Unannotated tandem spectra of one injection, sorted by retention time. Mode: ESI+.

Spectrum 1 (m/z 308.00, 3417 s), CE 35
175.03: 8.9,
202.08: 29.7,
208.07: 8.5,
209.16: 9.3,
216.06: 2.1,
244.04: 89.5,
245.10: 13.6,
265.97: 52.0,
280.02: 100.0

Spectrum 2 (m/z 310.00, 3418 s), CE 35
174.98: 3.1,
177.07: 4.7,
180.05: 2.5,
201.99: 8.6,
203.97: 20.3,
208.17: 5.3,
209.03: 3.8,
210.15: 3.0,
211.15: 2.3,
239.98: 2.7,
244.20: 25.2,
245.20: 6.5,
246.06: 60.2,
247.11: 7.7,
267.95: 53.7,
281.99: 100.0

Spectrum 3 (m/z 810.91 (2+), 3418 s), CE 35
538.51: 3.6,
666.05: 12.8,
666.93: 4.2,
680.07: 51.2,
680.93: 9.2,
722.72: 12.2,
736.61: 100.0,
737.57: 13.1,
788.23: 21.8,
792.83: 6.5,
793.63: 8.8,
801.66: 3.3,
994.55: 4.2,
1065.55: 6.2,
1066.51: 4.4,
1164.52: 18.7,
1165.56: 9.2,
1221.54: 7.2

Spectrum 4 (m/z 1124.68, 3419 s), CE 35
995.66: 8.0,
1038.72: 3.8,
1066.02: 34.4,
1066.69: 100.0,
1067.68: 2.3,
1096.74: 3.5,
1106.69: 31.8

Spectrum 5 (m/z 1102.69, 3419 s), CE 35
340.26: 7.0,
485.27: 19.6,
486.31: 16.1,
487.39: 6.9,
504.34: 7.1,
505.20: 7.2,
599.36: 7.9,
608.15: 7.7,
647.34: 17.5,
648.39: 26.2,
665.25: 93.2,
666.38: 100.0,
892.32: 21.4,
893.40: 8.8,
971.35: 9.0,
1044.42: 19.5,
1074.58: 10.0,
1084.49: 60.3

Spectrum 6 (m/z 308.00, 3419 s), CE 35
174.98: 9.2,
180.08: 4.3,
201.95: 30.5,
208.10: 8.0,
209.06: 8.9,
216.15: 2.3,
222.96: 2.7,
238.08: 2.5,
244.11: 96.0,
245.18: 14.2,
265.97: 55.1,
280.00: 100.0

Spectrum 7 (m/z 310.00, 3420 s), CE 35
174.99: 2.7,
176.99: 5.7,
180.17: 3.0,
202.06: 7.8,
204.06: 19.1,
208.06: 4.2,
209.14: 4.9,
210.14: 2.0,
211.22: 2.5,
240.01: 2.8,
244.04: 26.4,
245.20: 6.7,
246.03: 49.2,
247.07: 8.6,
267.93: 50.1,
282.00: 100.0

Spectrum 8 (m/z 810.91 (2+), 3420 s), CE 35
456.28: 2.8,
666.11: 10.0,
680.09: 45.6,
681.02: 5.2,
722.64: 14.5,
727.53: 3.3,
736.56: 100.0,
737.48: 8.6,
788.17: 18.3,
792.80: 2.9,
793.52: 7.4,
801.81: 3.0,
1065.50: 5.0,
1066.47: 4.2,
1164.54: 16.5,
1165.60: 8.8,
1221.56: 5.7,
1222.58: 3.9

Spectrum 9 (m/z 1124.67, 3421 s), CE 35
863.57: 2.1,
994.63: 6.2,
995.66: 6.1,
1037.66: 4.3,
1038.73: 4.0,
1065.63: 88.3,
1066.62: 100.0,
1095.68: 3.0,
1096.70: 3.6,
1105.70: 19.7,
1106.68: 22.0

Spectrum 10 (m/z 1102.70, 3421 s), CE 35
339.45: 6.3,
485.30: 18.2,
486.26: 18.6,
487.37: 6.5,
607.39: 9.7,
608.30: 7.7,
647.30: 18.4,
648.37: 35.4,
665.30: 60.3,
666.34: 100.0,
746.31: 7.6,
834.38: 4.9,
860.30: 3.7,
892.26: 14.8,
893.38: 8.8,
971.57: 4.4,
1044.36: 24.7,
1084.56: 40.9

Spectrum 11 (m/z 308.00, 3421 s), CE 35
174.95: 8.8,
180.05: 3.6,
201.98: 25.7,
208.09: 6.5,
209.09: 9.0,
216.10: 2.4,
223.13: 2.5,
237.99: 3.4,
240.09: 2.2,
244.11: 87.2,
245.15: 11.3,
265.90: 52.9,
280.09: 100.0

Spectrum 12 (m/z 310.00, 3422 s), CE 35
175.06: 3.1,
177.01: 5.2,
202.07: 9.3,
204.03: 19.1,
208.05: 3.9,
209.11: 6.1,
210.21: 3.2,
211.22: 2.7,
224.91: 2.3,
240.05: 3.0,
244.05: 27.7,
245.41: 9.4,
246.05: 52.9,
247.14: 9.9,
267.94: 56.2,
282.03: 100.0

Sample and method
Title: Comparison of leaf metabolites among spinach varieties 2
Repository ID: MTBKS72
